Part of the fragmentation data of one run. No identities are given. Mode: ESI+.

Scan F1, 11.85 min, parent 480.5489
480.5516 999
254.2858 40
464.5123 31

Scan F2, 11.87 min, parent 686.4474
686.4477 999
394.2400 78
475.2906 52
684.4378 49
87.0425 47
649.4095 40
525.3508 38
671.1022 37
539.8608 36

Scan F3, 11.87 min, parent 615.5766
615.5792 999
615.4764 38

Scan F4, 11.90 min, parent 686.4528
686.4506 999
475.2868 91
671.1168 52
683.4321 46
510.3260 41
287.1852 41
394.2421 39
591.3521 37
670.7764 36
87.0455 36
452.7818 34
481.3067 33
496.3384 31

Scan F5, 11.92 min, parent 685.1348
671.7888 999
417.2453 986
670.7777 778
683.4494 771
475.2833 759
481.3053 657
671.1149 638
651.4420 569
510.3261 525
597.8883 487

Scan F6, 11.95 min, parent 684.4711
452.2853 999
670.7787 836
313.1935 589
671.4484 550
417.2474 539
496.3386 533
438.2909 528
481.8021 500
389.2540 494
475.2872 488
649.4288 483
423.2672 466

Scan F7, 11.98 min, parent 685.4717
505.3327 999
423.2503 656
559.5209 656
683.4331 551
525.3478 478
438.7881 472

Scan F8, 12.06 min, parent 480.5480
480.5508 999

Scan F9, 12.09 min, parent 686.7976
686.8005 999
447.2942 73
409.2665 40
621.4170 38
554.3592 36
389.2427 34

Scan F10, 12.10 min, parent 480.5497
480.5480 999
254.2887 38
477.4908 36

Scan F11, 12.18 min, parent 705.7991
705.7962 999
423.2599 80
690.4628 67
533.3295 56
452.2846 48
591.3710 44
690.1327 43
481.7971 43
417.2399 42
409.2758 41
510.3659 39

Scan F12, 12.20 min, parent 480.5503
480.5525 999
477.4844 41

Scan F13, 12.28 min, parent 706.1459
706.1418 999
447.2959 54

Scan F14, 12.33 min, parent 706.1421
706.1460 999
496.8345 61
621.4070 49
438.2850 48
409.2634 47
448.2971 46

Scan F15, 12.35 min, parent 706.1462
706.1481 999
467.3151 157
380.2489 83
438.2833 79
409.2627 59
525.3508 58
621.4050 57
400.2653 57
389.2546 56

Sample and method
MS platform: maXis
Run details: method: C18 RP-UHPLC positive maXis; run type: blank
Dataset: GFOP - Food - Plate16 fruit/veg
